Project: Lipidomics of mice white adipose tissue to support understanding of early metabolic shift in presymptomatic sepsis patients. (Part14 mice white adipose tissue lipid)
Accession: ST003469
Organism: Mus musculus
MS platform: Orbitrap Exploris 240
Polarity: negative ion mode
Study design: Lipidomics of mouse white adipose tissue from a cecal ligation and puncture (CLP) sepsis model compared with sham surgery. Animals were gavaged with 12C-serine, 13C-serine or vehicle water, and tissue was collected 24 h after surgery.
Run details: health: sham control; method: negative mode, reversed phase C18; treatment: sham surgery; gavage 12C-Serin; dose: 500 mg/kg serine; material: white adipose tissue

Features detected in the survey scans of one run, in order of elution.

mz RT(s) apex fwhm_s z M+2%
1066.067 485 4.1e5 13 1 -
1038.129 485 2.8e5 14 1 -
203.074 485 2.0e5 16 - -
995.198 485 1.6e5 11 - -
1059.107 485 1.4e5 11 - -
1048.158 485 1.3e5 10 1 -
715.511 485 1.2e5 3 - -
202.073 485 9.6e4 4 - -
1055.091 486 5.3e5 10 - -
1091.106 486 3.9e5 11 - -
1028.097 486 3.1e5 12 1 -
1072.062 486 3.0e5 6 1 -
1065.210 486 2.6e5 10 1 -
1035.158 486 2.5e5 6 - -
1108.109 486 2.4e5 11 - -
1100.132 486 2.3e5 11 - -
1102.132 486 2.3e5 12 1 57
1006.153 486 2.2e5 5 - -
1077.104 486 1.9e5 6 - -
977.131 486 1.7e5 12 - -
1064.129 486 1.7e5 10 1 -
1090.180 486 1.6e5 10 - -
895.154 486 1.2e5 4 - -
456.861 486 9.9e4 5 - -
1038.207 486 8.8e4 4 - -
1053.097 486 3.1e5 12 - -
973.219 486 2.5e5 6 - -
1110.108 486 2.3e5 14 - -
670.121 486 1.8e5 6 1 -
576.863 486 1.4e5 16 - -
998.123 486 1.4e5 8 - -
491.359 486 1.4e5 6 - -
942.145 486 1.3e5 6 - -
986.211 486 1.2e5 6 - -
730.178 486 1.0e5 12 - -
498.848 486 1.0e5 6 - -
1093.104 487 3.4e5 10 1 46
1034.156 487 2.1e5 8 - -
976.231 487 2.0e5 7 - -
1120.137 487 1.5e5 8 - -
201.071 487 1.3e5 16 - -
987.211 487 1.3e5 5 1 -
1134.149 487 9.9e4 12 - -
240.059 488 6.6e5 8 1 -
461.116 488 6.1e5 8 1 27
203.087 488 5.6e5 16 - -
241.056 488 5.1e5 6 - -
224.027 488 4.0e5 6 - -
995.124 488 2.2e5 8 1 -
1118.136 488 1.6e5 8 - -
1089.184 488 1.5e5 12 - -
1071.181 488 1.5e5 10 1 103
1041.050 488 1.4e5 6 - -
227.494 488 1.3e5 17 - -
996.197 488 1.2e5 12 - -
877.213 488 1.1e5 14 - -
446.844 488 1.0e5 9 - -
225.025 488 3.2e5 8 - -
997.123 488 2.7e5 6 - -
389.094 488 2.3e5 6 - -
1055.153 488 2.2e5 10 - -
1067.206 488 2.0e5 10 - -
1063.228 488 1.9e5 10 1 -
1085.131 488 1.6e5 12 - -
1091.181 488 1.5e5 13 - -
669.120 488 1.5e5 8 - -
993.201 488 1.4e5 10 1 -
742.161 488 1.4e5 7 - -
1042.194 488 1.2e5 8 - -
729.177 488 1.2e5 16 - -
1067.134 488 9.5e4 10 - -
1090.104 489 4.6e5 10 - -
1027.194 489 3.6e5 10 - -
507.121 489 2.8e5 8 1 53
1101.134 489 2.6e5 10 - -
579.070 489 2.5e5 8 1 35
1038.081 489 2.1e5 12 - -
1063.126 489 1.5e5 12 - -
1007.152 489 1.5e5 9 - -
1005.153 489 1.5e5 9 - -
997.192 489 1.4e5 6 - -
1087.128 489 1.2e5 5 - -
700.803 489 1.0e5 5 - -
421.226 489 9.5e4 10 - -
1056.095 490 2.6e5 14 1 61
508.876 490 2.1e5 11 - -
1109.109 490 1.3e5 13 - -
1041.194 490 1.2e5 10 - -
446.905 490 1.0e5 10 - -
1071.065 490 4.3e5 12 - -
593.122 490 1.7e5 10 - -
766.529 490 1.4e5 12 - -
999.122 490 1.1e5 8 - -
1075.105 490 1.1e5 8 - -
956.072 491 2.1e5 7 1 -
978.128 491 1.2e5 10 - -
966.102 492 2.9e5 14 1 -
976.130 492 1.9e5 14 - -
1111.106 492 1.3e5 4 - -
832.510 493 1.4e5 8 - -
900.181 494 3.1e5 9 1 -
934.581 494 1.2e5 8 - -
1024.131 494 9.1e4 8 - -
524.849 494 8.9e4 4 - -
968.090 494 3.9e5 12 1 -
962.050 494 3.8e5 8 - -
787.575 494 2.1e5 8 - -
983.087 494 1.4e5 5 - -
653.087 494 1.2e5 9 - -
877.157 494 8.9e4 10 - -
815.178 495 4.6e5 10 1 72
959.056 495 4.6e5 8 - -
920.081 495 3.1e5 7 1 -
866.594 495 2.6e5 8 - -
931.111 495 2.3e5 8 - -
860.186 495 1.8e5 6 - -
982.088 495 1.3e5 6 - -
1000.093 495 1.2e5 6 - -
811.127 495 8.6e4 5 - -
878.215 495 8.3e4 9 - -
892.171 495 1.7e5 11 - -
945.082 495 1.7e5 9 1 85
995.548 495 1.6e5 9 1 -
894.168 495 1.6e5 12 - -
1001.092 495 1.3e5 7 1 -
949.087 495 9.0e4 7 1 -
960.052 496 6.8e5 8 1 -
963.051 496 2.6e5 8 1 -
859.185 496 1.8e5 9 - -
849.564 496 9.4e4 7 - -
789.574 496 9.3e4 4 - -
855.561 496 8.3e4 7 - -
607.328 496 8.3e4 9 - -
958.054 497 5.7e5 8 - -
865.591 497 4.8e5 10 - -
930.112 497 3.3e5 8 - -
970.082 497 3.2e5 9 1 -
933.578 497 1.6e5 10 - -
861.184 497 1.3e5 9 - -
1057.521 497 9.9e4 10 - -
984.087 497 9.7e4 4 - -
798.655 497 8.7e4 5 - -
896.563 497 8.5e4 5 - -
988.529 497 7.8e4 8 - -
927.561 497 2.7e5 8 2 -
893.162 497 1.7e5 22 - -
522.083 497 1.3e5 7 - -
895.159 497 1.1e5 19 - -
850.482 497 8.0e4 8 - -
256.955 498 3.7e5 145 - -
796.597 498 3.5e5 10 - -
912.453 498 1.0e5 7 - -
1056.518 498 8.7e4 3 - -
814.593 498 8.7e4 8 - -
845.469 498 8.6e4 7 - -
523.081 498 7.8e4 7 - -
567.088 499 4.3e5 7 1 32
972.082 499 1.2e5 10 - -
875.158 499 3.2e5 12 1 -
521.083 499 2.6e5 7 - -
782.495 499 2.2e5 9 1 -
879.197 499 1.2e5 6 1 63
830.582 499 8.1e4 7 - -
667.141 500 5.3e5 7 1 42
844.465 500 1.3e5 9 - -
218.817 500 8.3e4 49 - -
892.084 501 5.8e5 9 - -
902.114 501 3.2e5 7 - -
341.049 501 2.6e5 143 - -
885.054 501 1.5e5 11 1 49
618.221 501 8.2e4 29 - -
894.083 501 5.2e5 9 1 38
883.056 501 1.7e5 11 - -
793.168 501 9.5e4 7 1 91
893.085 503 4.4e5 9 - -
884.053 503 2.6e5 9 - -
904.105 503 1.4e5 5 1 -
1085.130 503 8.3e4 12 - -
882.055 503 2.0e5 9 - -
903.110 503 1.4e5 6 - -
814.500 505 8.9e4 8 1 -
937.181 506 7.9e4 9 1 74
852.063 507 9.0e4 7 1 99
1007.149 507 8.0e4 13 1 83
984.041 507 1.5e5 9 1 37
982.043 507 1.3e5 9 1 -
992.072 508 1.6e5 11 1 -
748.309 511 3.0e5 9 1 93
752.304 512 1.1e5 9 1 -
758.338 513 1.0e5 9 1 63
938.467 514 8.9e4 9 1 -
1107.980 515 1.9e5 17 - -
494.106 515 1.3e5 74 - -
808.510 516 2.0e5 9 1 14
870.481 516 1.3e5 10 1 -
1105.982 517 1.4e5 17 1 -
1118.008 517 1.0e5 7 1 49
1097.086 517 7.7e4 9 1 88
1108.980 517 1.6e5 17 1 47
1116.012 517 8.1e4 8 1 -
228.846 517 8.1e4 116 - -
772.528 518 9.2e4 13 1 -
205.840 527 6.4e5 137 - -
968.082 527 8.5e4 11 1 92
854.061 529 9.3e4 15 1 48
852.063 529 7.9e4 14 - -
1026.070 530 8.6e4 11 1 106
744.139 530 8.4e4 13 - -
207.837 533 6.5e5 135 - -
709.551 535 1.7e5 11 1 12
816.575 537 1.7e5 11 1 17
672.497 538 7.7e4 9 - -
212.911 541 7.7e4 5 - -
797.331 541 1.1e5 8 1 72
1256.999 541 9.6e4 9 1 106
416.074 541 9.5e4 75 - -
775.457 541 8.9e4 8 - -
784.353 542 4.2e5 9 1 67
778.320 542 4.0e5 8 1 17
1085.128 542 2.9e5 11 1 94
257.819 542 2.1e5 136 - -
771.484 542 2.0e5 7 1 11
703.496 542 2.0e5 8 1 15
492.109 542 1.3e5 50 - -
299.866 543 1.2e5 131 - -
818.332 543 1.0e5 9 - -
820.330 543 9.6e4 7 1 39
828.362 543 7.8e4 8 1 -
790.500 546 1.1e5 9 1 -
1021.199 547 2.6e5 11 1 72
944.185 547 1.2e5 9 - -
1026.160 547 1.0e5 12 - -
818.158 548 2.8e5 9 1 41
945.182 548 1.5e5 8 - -
727.107 548 1.5e5 10 1 53
1025.155 548 9.7e4 12 - -
907.207 548 8.7e4 10 - -
1006.124 549 6.6e5 9 1 79
998.094 549 6.2e5 8 1 42
996.095 549 5.1e5 8 1 -
977.171 549 2.4e5 8 1 72
970.202 549 1.4e5 9 1 67
908.208 549 8.7e4 9 1 47
943.184 549 1.3e5 10 - -
1027.160 549 1.1e5 11 1 33
817.157 550 3.3e5 11 - -
1034.074 550 1.0e5 6 - -
946.182 550 8.6e4 9 1 58
341.913 550 8.3e4 72 - -
775.596 551 2.1e5 11 1 -
878.591 552 7.6e4 9 1 -
297.869 555 1.0e5 132 - -
748.528 555 2.3e5 15 1 13
418.071 557 8.3e4 73 - -
778.560 558 5.0e5 12 1 14
209.834 558 2.2e5 135 - -
212.911 572 1.1e5 12 - -
275.824 572 9.4e4 78 - -
698.513 573 3.2e5 10 1 -
420.841 573 1.0e5 20 - -
1085.129 574 1.5e5 12 1 109
203.074 574 8.6e4 13 - -
203.087 575 1.9e5 15 - -
1002.091 575 9.0e4 10 1 -
1032.074 575 8.1e4 10 - -
965.208 576 2.2e5 9 1 -
968.115 576 1.7e5 8 1 -
908.207 576 1.6e5 9 - -
872.563 576 1.1e5 10 1 -
985.081 576 9.1e4 9 - -
1020.093 576 7.7e4 9 1 -
728.108 576 1.6e5 8 - -
729.106 576 1.3e5 10 1 -
993.113 576 1.2e5 8 1 -
1022.091 576 1.1e5 9 - -
934.216 576 9.8e4 8 1 -
1030.116 576 8.3e4 6 - -
990.166 577 3.1e5 9 1 60
944.184 577 2.2e5 10 - -
1010.120 577 1.9e5 12 1 -
1035.072 577 8.9e4 11 1 -
948.181 577 8.2e4 9 1 -
977.171 578 3.0e5 11 1 77
226.966 578 8.7e4 140 - -
817.157 578 5.1e5 9 1 70
1021.200 578 3.7e5 10 1 69
943.184 578 2.0e5 9 - -
727.107 578 2.0e5 10 - -
907.207 578 2.0e5 8 - -
909.206 578 1.4e5 9 1 -
995.110 578 1.3e5 10 - -
933.216 578 1.2e5 9 - -
994.185 578 1.0e5 8 1 97
1009.122 579 3.0e5 12 - -
945.182 579 2.2e5 9 1 62
1034.067 579 1.3e5 9 - -
728.523 579 1.2e5 10 1 -
921.150 579 1.1e5 8 1 75
1057.044 579 1.0e5 11 - -
984.036 579 9.6e4 7 - -
986.144 579 8.6e4 11 - -
875.144 579 7.8e4 8 - -
894.156 579 7.8e4 9 - -
220.814 580 8.9e4 79 - -
973.202 580 7.6e4 9 - -
1037.121 580 8.5e4 8 - -
1072.108 582 1.1e5 11 - -
1070.112 583 8.6e4 12 1 -
219.892 585 1.7e5 137 - -
661.369 588 1.4e5 9 1 64
572.481 588 2.2e5 9 1 32
724.309 588 1.5e5 10 1 -
1257.996 588 8.2e4 11 - -
671.398 589 8.4e4 11 1 -
599.500 590 1.4e5 8 1 -
1086.129 590 1.1e5 11 1 69
201.802 592 1.2e5 123 - -
1258.996 592 8.0e4 10 - -
790.539 593 5.8e5 11 1 14
1032.091 593 1.2e5 12 - -
854.591 594 5.6e5 12 1 20
1030.095 594 8.7e4 11 1 -
987.047 594 2.4e5 9 - -
996.076 594 1.9e5 9 1 -
1036.986 594 1.8e5 10 - -
1049.013 595 6.0e5 9 1 47
1056.044 595 2.4e5 10 1 96
963.120 595 2.1e5 9 1 80
1037.120 595 1.9e5 9 1 -
978.018 595 1.2e5 9 1 -
976.020 595 8.5e4 8 1 -
1000.074 595 7.6e4 8 - -
984.042 596 2.3e5 9 1 -
1040.121 596 1.5e5 11 1 -
242.898 596 1.0e5 41 - -
803.105 596 5.1e5 11 1 72
986.046 596 3.5e5 9 - -
988.046 596 3.5e5 10 1 55
830.591 596 2.5e5 14 1 -
1035.986 596 2.3e5 9 - -
983.045 596 2.1e5 9 - -
982.045 596 2.1e5 9 - -
998.076 596 1.6e5 10 - -
977.152 596 1.6e5 9 1 68
992.073 596 9.9e4 9 1 75
1062.065 596 9.8e4 10 1 62
1037.983 597 3.4e5 9 1 70
1039.119 597 1.2e5 11 - -
966.110 599 1.4e5 13 1 84
1072.168 601 8.3e4 10 - -
724.309 603 4.8e5 9 1 96
728.304 604 1.4e5 9 1 25
212.911 604 9.1e4 5 - -
734.338 605 1.4e5 10 1 69
305.936 607 1.4e5 138 - -
1083.122 610 1.8e5 10 1 57
1082.121 610 1.6e5 11 - -
1019.181 611 1.0e5 12 1 -
1021.183 612 1.3e5 15 1 -
1128.034 613 1.2e5 7 - -
1053.168 613 8.5e4 13 1 79
1097.198 613 8.0e4 14 1 -
241.946 614 1.2e5 18 - -
231.871 614 8.6e4 43 - -
418.071 614 8.5e4 50 - -
215.868 615 5.9e5 136 - -
239.949 615 4.2e5 16 - -
217.866 615 3.8e5 134 - -
229.920 615 3.4e5 132 - -
225.897 615 3.4e5 20 - -
1074.093 615 3.0e5 11 1 42
1073.095 615 2.7e5 11 - -
352.853 615 2.7e5 3 - -
231.917 615 2.4e5 55 - -
1036.118 615 2.0e5 7 1 76
313.968 615 1.7e5 47 - -
231.932 615 1.4e5 7 - -
227.894 615 1.3e5 10 - -
204.974 615 1.1e5 56 - -
205.988 615 1.1e5 10 - -
323.997 615 8.7e4 5 - -
307.936 615 8.2e4 10 - -
1100.088 615 2.7e5 8 1 98
1138.063 615 2.5e5 7 1 66
303.939 615 2.1e5 138 - -
349.944 615 1.1e5 137 - -
1129.034 615 9.8e4 9 1 -
608.526 615 9.8e4 8 1 -
1127.038 615 8.5e4 8 - -
259.816 615 7.8e4 132 - -
1007.166 616 2.3e5 8 1 83
1092.059 616 2.1e5 9 1 76
221.889 616 1.6e5 138 - -
1136.065 616 1.5e5 9 1 -
1090.059 616 1.3e5 9 1 -
1003.169 616 1.0e5 8 1 -
897.152 616 9.7e4 11 1 -
283.856 616 9.0e4 30 - -
1072.094 617 2.4e5 12 - -
1079.187 617 1.3e5 8 - -
